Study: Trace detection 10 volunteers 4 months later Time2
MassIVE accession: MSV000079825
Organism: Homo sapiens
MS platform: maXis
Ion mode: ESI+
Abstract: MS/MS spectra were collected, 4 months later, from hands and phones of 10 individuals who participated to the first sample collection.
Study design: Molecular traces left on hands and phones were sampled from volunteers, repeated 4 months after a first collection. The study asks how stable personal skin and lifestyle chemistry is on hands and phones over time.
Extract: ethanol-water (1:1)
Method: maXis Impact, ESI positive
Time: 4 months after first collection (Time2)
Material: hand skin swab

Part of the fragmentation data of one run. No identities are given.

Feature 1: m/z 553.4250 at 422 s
87.046 ... 52
89.058 ... 81
99.119 ... 46
101.059 ... 49
117.095 ... 63
221.137 ... 100
297.169 ... 48
310.195 ... 68
315.300 ... 47
371.227 ... 51
449.724 ... 49
509.271 ... 57
516.342 ... 48
551.346 ... 95

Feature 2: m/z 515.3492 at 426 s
89.063 ... 5
210.114 ... 5
289.160 ... 5
352.221 ... 5
353.713 ... 5
399.199 ... 6
417.763 ... 5
435.373 ... 6
477.330 ... 8
482.323 ... 8
482.819 ... 5
512.320 ... 5
513.341 ... 21
515.355 ... 100

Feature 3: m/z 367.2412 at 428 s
137.131 ... 7
201.156 ... 8
267.158 ... 7
285.132 ... 10
285.278 ... 7
299.158 ... 7
306.215 ... 7
320.165 ... 7
326.186 ... 7
327.172 ... 7
344.174 ... 10
365.211 ... 7
365.257 ... 15
367.246 ... 100

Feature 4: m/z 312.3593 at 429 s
96.109 ... 1
99.113 ... 1
109.100 ... 3
121.133 ... 1
129.081 ... 1
135.069 ... 1
161.096 ... 1
201.134 ... 1
229.216 ... 1
242.117 ... 1
273.185 ... 1
276.274 ... 1
303.202 ... 1
312.362 ... 100

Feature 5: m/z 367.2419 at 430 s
168.017 ... 17
184.885 ... 15
185.012 ... 16
233.125 ... 16
255.139 ... 15
285.127 ... 16
323.271 ... 15
326.028 ... 15
344.179 ... 18
350.338 ... 15
351.203 ... 16
365.139 ... 58
365.264 ... 36
367.245 ... 100

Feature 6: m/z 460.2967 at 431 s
109.098 ... 7
126.138 ... 4
150.127 ... 4
153.114 ... 4
163.035 ... 4
173.135 ... 4
199.110 ... 5
286.241 ... 4
303.175 ... 5
357.237 ... 5
383.318 ... 12
457.338 ... 6
458.345 ... 4
460.302 ... 100

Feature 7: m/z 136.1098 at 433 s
91.055 ... 5
99.971 ... 5
120.090 ... 6
121.085 ... 7
134.113 ... 6
136.112 ... 100

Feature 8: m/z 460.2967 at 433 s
135.115 ... 9
153.091 ... 11
185.134 ... 9
247.179 ... 9
276.142 ... 11
339.332 ... 9
340.345 ... 11
383.312 ... 54
386.210 ... 9
438.284 ... 11
440.303 ... 11
457.346 ... 9
458.341 ... 15
460.302 ... 100

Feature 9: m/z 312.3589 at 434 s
85.099 ... 1
97.099 ... 2
98.984 ... 2
111.046 ... 2
121.102 ... 1
149.051 ... 2
191.175 ... 2
207.254 ... 2
229.218 ... 1
257.082 ... 2
268.261 ... 2
282.334 ... 1
308.140 ... 1
312.362 ... 100

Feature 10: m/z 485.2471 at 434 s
205.079 ... 6
226.997 ... 5
255.145 ... 5
289.177 ... 4
291.113 ... 5
318.237 ... 5
359.273 ... 4
361.266 ... 5
416.271 ... 4
482.821 ... 7
483.172 ... 4
483.315 ... 4
483.369 ... 7
485.252 ... 100

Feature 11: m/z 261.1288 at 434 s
82.027 ... 15
95.085 ... 9
113.100 ... 11
150.068 ... 8
178.162 ... 11
185.050 ... 8
200.116 ... 3
203.140 ... 7
213.056 ... 9
240.200 ... 10
242.076 ... 9
261.130 ... 100

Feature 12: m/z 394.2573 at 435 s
148.119 ... 5
155.103 ... 6
164.103 ... 6
173.127 ... 6
249.194 ... 5
267.170 ... 5
301.105 ... 7
332.089 ... 6
333.251 ... 5
377.323 ... 5
391.769 ... 6
392.252 ... 10
392.441 ... 8
394.260 ... 100

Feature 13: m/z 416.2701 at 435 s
89.057 ... 7
148.987 ... 7
155.100 ... 8
266.058 ... 7
267.163 ... 7
287.197 ... 7
307.270 ... 7
309.328 ... 7
316.195 ... 9
339.280 ... 7
353.327 ... 8
397.266 ... 6
397.488 ... 8
416.272 ... 100

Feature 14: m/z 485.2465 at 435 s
99.079 ... 10
188.097 ... 9
195.122 ... 9
224.020 ... 11
288.916 ... 10
365.282 ... 11
401.151 ... 10
403.166 ... 10
405.356 ... 34
421.193 ... 10
445.302 ... 11
482.778 ... 9
483.321 ... 10
485.248 ... 100

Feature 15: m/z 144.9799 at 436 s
97.987 ... 12
103.956 ... 39
104.005 ... 12
105.999 ... 8
106.075 ... 8
121.967 ... 64
122.017 ... 14
122.964 ... 15
127.968 ... 12
131.960 ... 54
133.964 ... 18
144.981 ... 100

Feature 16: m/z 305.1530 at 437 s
123.116 ... 13
183.097 ... 10
189.092 ... 8
212.240 ... 6
259.118 ... 8
261.231 ... 11
263.200 ... 9
266.065 ... 6
283.164 ... 7
291.102 ... 10
294.706 ... 11
298.356 ... 9
303.348 ... 6
305.157 ... 100

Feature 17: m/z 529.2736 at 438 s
133.085 ... 6
213.041 ... 4
229.164 ... 5
259.132 ... 4
299.193 ... 6
409.330 ... 9
416.292 ... 5
425.338 ... 7
449.387 ... 12
450.395 ... 5
489.336 ... 6
509.382 ... 6
526.772 ... 6
529.278 ... 100

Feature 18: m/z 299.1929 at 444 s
131.101 ... 14
133.098 ... 14
144.106 ... 16
158.989 ... 10
223.098 ... 11
239.234 ... 12
253.216 ... 15
257.155 ... 10
257.258 ... 11
271.131 ... 12
278.166 ... 13
290.312 ... 11
297.248 ... 12
299.194 ... 100

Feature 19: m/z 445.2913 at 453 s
89.059 ... 4
133.085 ... 5
137.014 ... 5
173.078 ... 5
177.115 ... 5
237.239 ... 5
379.276 ... 6
385.225 ... 7
386.363 ... 5
422.262 ... 5
443.247 ... 4
443.340 ... 4
443.349 ... 13
445.296 ... 100

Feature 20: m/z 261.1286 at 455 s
139.038 ... 8
163.154 ... 7
192.046 ... 7
201.078 ... 6
203.083 ... 6
204.097 ... 10
219.144 ... 11
221.152 ... 4
232.078 ... 8
244.047 ... 6
261.131 ... 100

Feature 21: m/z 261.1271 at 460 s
82.036 ... 8
99.115 ... 3
121.095 ... 7
135.115 ... 7
162.090 ... 1
165.160 ... 11
200.147 ... 8
203.841 ... 4
217.145 ... 10
261.130 ... 100

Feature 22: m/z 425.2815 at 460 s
81.030 ... 10
99.079 ... 7
115.111 ... 7
185.131 ... 6
214.145 ... 10
235.202 ... 7
265.050 ... 7
298.184 ... 6
309.276 ... 6
338.213 ... 8
348.284 ... 7
384.196 ... 10
423.277 ... 27
425.285 ... 100

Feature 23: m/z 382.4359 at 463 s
118.087 ... 2
125.132 ... 2
149.128 ... 2
191.172 ... 2
212.235 ... 4
213.241 ... 3
214.252 ... 6
270.315 ... 2
271.261 ... 3
299.341 ... 3
310.162 ... 2
313.208 ... 4
338.330 ... 5
382.440 ... 100

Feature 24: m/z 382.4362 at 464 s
91.049 ... 4
116.073 ... 4
145.097 ... 4
214.251 ... 7
252.241 ... 4
291.095 ... 4
291.282 ... 6
295.208 ... 4
310.312 ... 4
313.207 ... 5
338.356 ... 10
339.348 ... 4
365.312 ... 4
382.439 ... 100

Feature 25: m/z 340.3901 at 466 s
95.081 ... 6
109.097 ... 7
140.116 ... 8
149.131 ... 7
163.149 ... 6
181.155 ... 5
224.205 ... 5
247.103 ... 5
251.244 ... 6
275.266 ... 6
303.310 ... 7
321.319 ... 7
322.348 ... 4
340.393 ... 100

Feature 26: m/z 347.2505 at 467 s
259.327 ... 2
270.270 ... 5
296.202 ... 4
302.060 ... 8
302.223 ... 7
304.254 ... 6
306.272 ... 17
307.268 ... 11
316.688 ... 8
326.129 ... 5
327.288 ... 6
345.235 ... 5
347.254 ... 100

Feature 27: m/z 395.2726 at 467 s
99.115 ... 13
142.934 ... 14
145.112 ... 13
177.171 ... 12
186.996 ... 13
228.275 ... 13
229.183 ... 16
237.184 ... 13
298.351 ... 22
308.196 ... 11
315.227 ... 12
393.210 ... 26
393.296 ... 20
395.277 ... 100

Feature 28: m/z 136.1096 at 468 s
104.048 ... 2
107.074 ... 6
117.960 ... 4
121.085 ... 4
136.112 ... 100

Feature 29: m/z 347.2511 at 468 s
149.027 ... 10
158.931 ... 10
182.197 ... 12
217.078 ... 8
221.117 ... 12
238.228 ... 6
282.311 ... 8
304.250 ... 13
305.244 ... 9
319.229 ... 9
345.264 ... 16
347.256 ... 100

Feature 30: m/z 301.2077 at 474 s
115.075 ... 21
219.224 ... 24
220.830 ... 2
237.221 ... 9
240.241 ... 23
253.122 ... 2
258.250 ... 20
259.257 ... 23
276.261 ... 11
301.212 ... 100

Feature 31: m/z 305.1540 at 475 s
110.016 ... 5
123.117 ... 9
151.074 ... 9
212.235 ... 9
237.169 ... 9
271.253 ... 8
289.164 ... 9
295.182 ... 7
296.342 ... 7
298.343 ... 9
303.095 ... 6
303.137 ... 5
305.157 ... 100

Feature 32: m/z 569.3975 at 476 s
105.079 ... 10
175.113 ... 8
186.124 ... 8
187.119 ... 9
226.959 ... 8
253.033 ... 8
319.119 ... 8
344.721 ... 9
383.313 ... 9
440.675 ... 10
566.296 ... 8
566.633 ... 12
567.364 ... 11
569.401 ... 100

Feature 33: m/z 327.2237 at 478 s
109.102 ... 11
111.119 ... 8
127.144 ... 7
144.111 ... 6
177.107 ... 7
177.154 ... 6
196.174 ... 6
248.243 ... 6
266.254 ... 7
284.270 ... 10
289.157 ... 7
311.296 ... 8
325.265 ... 7
327.226 ... 100

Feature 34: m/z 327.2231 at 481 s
98.101 ... 26
111.073 ... 24
144.109 ... 21
180.187 ... 24
187.154 ... 20
267.265 ... 36
284.250 ... 20
284.290 ... 75
284.344 ... 22
285.293 ... 23
297.096 ... 19
324.994 ... 19
325.267 ... 18
327.227 ... 100

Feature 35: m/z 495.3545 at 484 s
93.068 ... 7
209.053 ... 8
211.091 ... 11
239.119 ... 7
240.130 ... 7
265.135 ... 7
293.215 ... 7
294.176 ... 7
379.263 ... 10
381.272 ... 10
413.297 ... 7
492.492 ... 8
493.351 ... 8
495.361 ... 100

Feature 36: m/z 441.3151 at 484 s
80.945 ... 6
109.108 ... 6
215.182 ... 7
287.228 ... 6
313.188 ... 7
313.280 ... 8
323.217 ... 8
341.234 ... 10
382.305 ... 6
385.213 ... 7
425.348 ... 6
439.316 ... 13
439.384 ... 7
441.319 ... 100

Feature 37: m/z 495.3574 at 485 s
241.149 ... 6
379.266 ... 7
380.273 ... 5
381.265 ... 12
381.290 ... 5
429.265 ... 6
439.303 ... 6
452.307 ... 6
492.391 ... 6
493.173 ... 5
493.304 ... 6
493.346 ... 8
493.806 ... 6
495.351 ... 100

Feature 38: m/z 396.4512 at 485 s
97.065 ... 48
115.079 ... 45
158.969 ... 45
212.235 ... 62
219.206 ... 44
241.124 ... 44
275.270 ... 42
298.362 ... 55
299.358 ... 68
327.217 ... 100
349.196 ... 45
350.856 ... 46
357.136 ... 49
394.203 ... 43

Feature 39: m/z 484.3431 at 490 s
81.028 ... 100
102.076 ... 33
115.111 ... 98
173.153 ... 59
175.133 ... 31
185.134 ... 86
185.156 ... 29
214.154 ... 58
233.172 ... 46
243.173 ... 46
272.700 ... 30
427.307 ... 38
482.367 ... 57
482.523 ... 29

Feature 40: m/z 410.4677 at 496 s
125.132 ... 3
153.161 ... 3
205.190 ... 4
210.184 ... 4
214.260 ... 5
228.268 ... 4
240.262 ... 3
241.281 ... 4
338.337 ... 3
341.241 ... 3
362.322 ... 4
376.322 ... 7
408.337 ... 4
410.472 ... 100

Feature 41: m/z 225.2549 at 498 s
85.101 ... 100
86.105 ... 20
90.977 ... 79
99.070 ... 13
99.118 ... 45
113.130 ... 20
114.958 ... 20
127.144 ... 15
141.165 ... 16
141.957 ... 16
155.179 ... 18
158.964 ... 86
169.196 ... 20
191.170 ... 19

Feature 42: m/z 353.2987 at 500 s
117.073 ... 6
129.108 ... 6
135.113 ... 6
177.083 ... 6
216.918 ... 5
290.262 ... 7
311.135 ... 6
331.306 ... 8
332.297 ... 5
333.306 ... 5
349.307 ... 6
351.289 ... 5
351.321 ... 6
353.303 ... 100

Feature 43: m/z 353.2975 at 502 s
90.978 ... 76
114.078 ... 43
115.056 ... 65
131.085 ... 55
148.939 ... 47
153.001 ... 54
174.119 ... 66
216.922 ... 70
218.923 ... 53
275.226 ... 39
331.308 ... 52
337.286 ... 46
351.186 ... 100
351.349 ... 44

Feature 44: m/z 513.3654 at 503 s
81.031 ... 76
115.110 ... 87
173.151 ... 47
175.130 ... 44
185.134 ... 47
203.179 ... 35
214.153 ... 100
231.196 ... 39
243.179 ... 57
289.230 ... 47
389.254 ... 35
429.284 ... 35
510.557 ... 31
511.392 ... 54

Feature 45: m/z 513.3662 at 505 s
81.030 ... 84
115.114 ... 86
116.115 ... 42
117.090 ... 38
173.152 ... 85
175.137 ... 38
185.135 ... 100
214.153 ... 98
243.172 ... 49
297.215 ... 45
369.271 ... 42
387.270 ... 44
427.306 ... 33
511.390 ... 54

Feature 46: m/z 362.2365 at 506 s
90.975 ... 36
91.982 ... 12
146.968 ... 10
158.962 ... 14
175.155 ... 10
185.887 ... 12
226.951 ... 47
226.985 ... 8
231.081 ... 7
273.288 ... 9
315.948 ... 10
321.163 ... 9
360.324 ... 8
362.240 ... 100

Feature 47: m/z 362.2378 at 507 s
90.975 ... 10
158.962 ... 23
196.911 ... 3
226.949 ... 17
227.954 ... 6
241.266 ... 5
242.213 ... 8
268.287 ... 8
356.203 ... 2
360.188 ... 6
360.298 ... 6
360.330 ... 8
362.240 ... 100

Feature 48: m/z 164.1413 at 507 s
106.905 ... 10
164.144 ... 100

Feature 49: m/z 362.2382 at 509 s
90.975 ... 10
150.127 ... 6
158.961 ... 13
170.960 ... 7
188.939 ... 6
226.952 ... 22
227.939 ... 6
242.024 ... 6
244.146 ... 6
247.116 ... 6
261.257 ... 5
301.133 ... 5
360.324 ... 6
362.241 ... 100

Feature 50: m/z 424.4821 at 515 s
149.136 ... 4
177.170 ... 5
205.188 ... 5
214.245 ... 4
242.286 ... 6
249.062 ... 5
255.199 ... 4
284.327 ... 4
285.974 ... 4
298.342 ... 4
322.823 ... 5
355.259 ... 5
422.317 ... 9
424.485 ... 100

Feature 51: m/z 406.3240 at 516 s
151.130 ... 11
175.919 ... 11
202.986 ... 14
231.051 ... 17
256.221 ... 12
329.241 ... 11
337.340 ... 11
339.141 ... 9
360.323 ... 45
361.314 ... 14
383.367 ... 11
404.062 ... 12
404.322 ... 12
406.325 ... 100

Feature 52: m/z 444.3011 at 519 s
123.119 ... 8
124.081 ... 8
163.154 ... 7
165.051 ... 7
180.150 ... 7
193.113 ... 8
242.923 ... 7
296.681 ... 8
331.260 ... 10
422.303 ... 8
425.392 ... 7
427.353 ... 9
442.342 ... 11
444.305 ... 100

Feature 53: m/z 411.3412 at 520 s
109.058 ... 6
182.156 ... 5
239.042 ... 6
254.180 ... 5
313.100 ... 5
321.322 ... 9
333.316 ... 12
338.340 ... 5
348.319 ... 9
366.377 ... 6
376.324 ... 16
409.256 ... 5
409.329 ... 9
411.344 ... 100

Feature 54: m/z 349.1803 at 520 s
100.092 ... 8
109.101 ... 5
144.992 ... 9
161.126 ... 6
193.194 ... 6
219.197 ... 6
303.320 ... 7
305.229 ... 5
318.248 ... 6
321.317 ... 8
330.036 ... 6
347.160 ... 6
347.292 ... 7
349.182 ... 100

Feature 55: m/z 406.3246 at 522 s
109.108 ... 9
113.127 ... 8
150.119 ... 10
180.877 ... 6
273.176 ... 6
331.155 ... 12
360.330 ... 23
361.326 ... 8
363.277 ... 10
368.248 ... 9
376.319 ... 7
404.306 ... 8
404.359 ... 8
406.329 ... 100

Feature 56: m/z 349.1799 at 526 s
137.076 ... 8
198.183 ... 8
210.183 ... 8
217.191 ... 2
281.899 ... 8
304.256 ... 10
321.319 ... 10
345.755 ... 3
346.743 ... 3
349.182 ... 100

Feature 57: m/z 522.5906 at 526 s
80.943 ... 2
90.978 ... 3
210.082 ... 3
270.315 ... 8
271.318 ... 3
296.325 ... 6
298.339 ... 2
299.229 ... 3
326.962 ... 3
478.340 ... 2
483.372 ... 3
507.312 ... 3
520.409 ... 3
522.595 ... 100

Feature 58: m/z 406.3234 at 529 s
117.110 ... 11
163.146 ... 9
217.078 ... 6
268.940 ... 5
270.964 ... 9
281.168 ... 9
293.018 ... 7
293.127 ... 6
338.350 ... 5
360.320 ... 22
361.326 ... 8
363.304 ... 8
404.318 ... 7
406.328 ... 100

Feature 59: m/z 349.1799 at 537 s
133.113 ... 4
139.119 ... 7
175.163 ... 4
184.169 ... 4
200.145 ... 5
206.894 ... 4
235.233 ... 4
236.208 ... 4
268.125 ... 4
281.126 ... 3
283.152 ... 4
291.219 ... 4
347.205 ... 5
349.184 ... 100

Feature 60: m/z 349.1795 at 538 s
95.088 ... 88
109.100 ... 88
135.113 ... 55
139.110 ... 92
157.140 ... 63
237.216 ... 65
255.770 ... 94
286.935 ... 63
307.251 ... 100
321.320 ... 100

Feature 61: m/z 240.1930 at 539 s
123.115 ... 14
180.174 ... 9
181.162 ... 24
184.880 ... 18
240.195 ... 100

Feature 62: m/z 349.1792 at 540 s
119.085 ... 5
125.128 ... 6
135.099 ... 7
135.119 ... 5
151.112 ... 4
154.128 ... 6
235.200 ... 4
266.242 ... 6
278.891 ... 5
283.105 ... 6
307.258 ... 6
330.153 ... 5
347.188 ... 5
349.184 ... 100

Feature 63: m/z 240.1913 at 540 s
80.949 ... 41
112.082 ... 78
123.115 ... 75
125.099 ... 81
152.109 ... 59
158.954 ... 49
163.144 ... 78
181.157 ... 51
182.159 ... 67
223.179 ... 83
237.761 ... 100

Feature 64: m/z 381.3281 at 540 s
158.964 ... 26
159.112 ... 31
181.156 ... 35
226.950 ... 23
244.931 ... 31
310.907 ... 19
338.344 ... 75
338.348 ... 100
340.360 ... 23
346.275 ... 25
346.301 ... 14
348.334 ... 32
375.225 ... 21
375.680 ... 17

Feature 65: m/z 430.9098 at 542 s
90.976 ... 8
105.071 ... 7
137.135 ... 8
149.056 ... 7
158.963 ... 21
188.147 ... 8
189.125 ... 8
197.009 ... 8
215.200 ... 9
226.951 ... 100
228.959 ... 7
256.206 ... 8
294.936 ... 10
429.372 ... 68

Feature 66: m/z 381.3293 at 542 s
113.128 ... 13
158.959 ... 16
182.159 ... 12
184.893 ... 11
228.235 ... 10
242.917 ... 11
262.117 ... 10
267.116 ... 10
303.813 ... 11
312.879 ... 10
338.338 ... 27
340.349 ... 11
348.270 ... 10
381.334 ... 100

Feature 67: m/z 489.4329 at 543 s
158.826 ... 52
158.960 ... 59
216.924 ... 100
226.949 ... 45
237.053 ... 43
270.242 ... 97
326.302 ... 55
355.044 ... 51
420.216 ... 67
420.878 ... 51
423.348 ... 46
433.360 ... 46
451.363 ... 56
469.358 ... 50

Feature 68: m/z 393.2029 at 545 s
90.977 ... 5
158.972 ... 10
216.925 ... 8
255.063 ... 7
299.347 ... 8
350.248 ... 6
391.197 ... 2
391.242 ... 5
393.208 ... 100

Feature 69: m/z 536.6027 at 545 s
163.075 ... 48
175.948 ... 52
200.947 ... 50
265.994 ... 54
284.332 ... 44
286.306 ... 44
298.340 ... 100
376.323 ... 44
400.821 ... 44
418.390 ... 50
441.338 ... 54
469.338 ... 49
500.331 ... 46
533.334 ... 50

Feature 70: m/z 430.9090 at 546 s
110.066 ... 17
117.088 ... 14
158.962 ... 39
189.171 ... 17
226.949 ... 100
227.957 ... 15
294.945 ... 18
311.297 ... 24
313.283 ... 16
362.919 ... 29
362.984 ... 16
428.303 ... 16
429.316 ... 24
429.370 ... 41

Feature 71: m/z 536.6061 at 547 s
90.977 ... 8
195.097 ... 7
242.935 ... 9
268.310 ... 7
270.325 ... 7
282.314 ... 9
284.329 ... 8
285.331 ... 8
299.350 ... 7
301.192 ... 7
400.183 ... 7
469.325 ... 12
512.026 ... 7
536.612 ... 100

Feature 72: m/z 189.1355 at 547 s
136.904 ... 9
147.930 ... 13
149.123 ... 12
189.137 ... 100

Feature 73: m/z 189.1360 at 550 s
120.984 ... 5
147.933 ... 11
149.116 ... 38
189.137 ... 100

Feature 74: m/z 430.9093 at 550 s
90.975 ... 47
124.121 ... 14
157.105 ... 19
158.962 ... 64
226.951 ... 100
227.958 ... 36
239.175 ... 14
294.937 ... 13
362.935 ... 19
365.143 ... 14
429.219 ... 13
429.269 ... 14
429.317 ... 29
429.361 ... 14

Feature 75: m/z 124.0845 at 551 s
76.103 ... 12
105.950 ... 23
124.088 ... 100

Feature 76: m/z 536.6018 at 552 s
196.981 ... 9
226.948 ... 10
230.918 ... 9
270.313 ... 10
282.275 ... 14
284.328 ... 9
285.327 ... 26
310.307 ... 9
327.254 ... 11
408.263 ... 9
434.899 ... 9
501.379 ... 11
534.606 ... 17
536.610 ... 100

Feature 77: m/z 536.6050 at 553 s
90.976 ... 8
129.992 ... 8
151.133 ... 8
265.154 ... 8
327.255 ... 11
349.255 ... 9
357.376 ... 9
469.323 ... 9
493.361 ... 25
494.364 ... 10
502.337 ... 8
516.211 ... 7
534.587 ... 9
536.610 ... 100

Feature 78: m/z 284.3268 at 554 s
80.943 ... 23
90.977 ... 11
158.966 ... 11
216.916 ... 23
217.104 ... 9
218.915 ... 15
236.134 ... 11
236.211 ... 4
240.010 ... 5
272.312 ... 7
282.251 ... 5
284.331 ... 100

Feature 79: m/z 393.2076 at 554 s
97.099 ... 13
105.067 ... 13
125.139 ... 15
190.963 ... 16
218.917 ... 13
226.955 ... 13
233.074 ... 10
255.935 ... 18
265.962 ... 9
327.223 ... 21
364.325 ... 15
379.187 ... 4
391.312 ... 23
393.208 ... 100

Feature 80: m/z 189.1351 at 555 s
106.905 ... 47
129.982 ... 95
134.095 ... 79
149.117 ... 100
150.124 ... 70
165.947 ... 82
174.121 ... 84

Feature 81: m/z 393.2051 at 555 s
167.031 ... 11
218.918 ... 14
227.186 ... 10
322.316 ... 9
325.278 ... 14
353.901 ... 13
375.367 ... 11
379.183 ... 11
391.186 ... 27
391.264 ... 10
391.302 ... 14
391.310 ... 8
391.324 ... 10
393.207 ... 100

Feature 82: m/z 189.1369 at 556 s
129.989 ... 33
147.928 ... 37
149.929 ... 27
160.108 ... 25
173.122 ... 8
189.138 ... 100

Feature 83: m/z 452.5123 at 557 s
158.965 ... 14
191.172 ... 10
199.163 ... 11
228.264 ... 13
230.063 ... 9
235.098 ... 9
242.287 ... 13
270.318 ... 11
298.350 ... 10
374.727 ... 13
434.405 ... 10
435.364 ... 12
450.294 ... 11
452.518 ... 100

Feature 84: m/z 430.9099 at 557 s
85.103 ... 11
90.975 ... 19
150.124 ... 10
158.963 ... 40
161.058 ... 8
226.951 ... 100
293.079 ... 11
294.945 ... 10
363.152 ... 9
383.371 ... 8
393.357 ... 8
412.366 ... 8
429.300 ... 16
429.377 ... 8

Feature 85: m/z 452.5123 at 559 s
139.041 ... 3
177.123 ... 3
218.935 ... 5
228.268 ... 6
229.276 ... 4
244.277 ... 4
256.303 ... 7
270.310 ... 5
298.348 ... 4
315.093 ... 4
371.153 ... 5
387.180 ... 3
441.774 ... 4
452.517 ... 100

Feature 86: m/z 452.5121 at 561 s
158.960 ... 5
200.231 ... 6
201.244 ... 5
214.243 ... 5
226.959 ... 6
245.901 ... 6
256.304 ... 6
257.300 ... 4
268.298 ... 6
270.318 ... 8
298.349 ... 8
413.259 ... 4
449.653 ... 4
452.518 ... 100

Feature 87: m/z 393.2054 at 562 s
90.976 ... 9
129.985 ... 10
226.950 ... 11
293.141 ... 12
304.268 ... 9
327.245 ... 7
346.846 ... 18
391.186 ... 11
393.208 ... 100

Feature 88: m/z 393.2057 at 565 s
158.971 ... 11
182.903 ... 16
197.968 ... 7
255.059 ... 7
327.175 ... 9
388.230 ... 4
391.224 ... 16
391.319 ... 5
393.211 ... 100

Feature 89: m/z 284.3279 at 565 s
80.947 ... 11
82.945 ... 15
126.134 ... 17
177.109 ... 14
215.065 ... 12
216.926 ... 23
217.078 ... 12
217.110 ... 21
240.225 ... 13
244.140 ... 14
256.307 ... 11
282.271 ... 11
282.822 ... 12
284.328 ... 100

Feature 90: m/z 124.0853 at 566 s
105.955 ... 33
112.855 ... 10
124.085 ... 100

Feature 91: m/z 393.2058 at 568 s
129.985 ... 12
140.961 ... 11
165.164 ... 14
199.144 ... 9
226.950 ... 8
251.163 ... 8
255.932 ... 5
261.142 ... 8
323.265 ... 7
323.970 ... 7
326.001 ... 10
348.271 ... 8
391.238 ... 9
393.209 ... 100
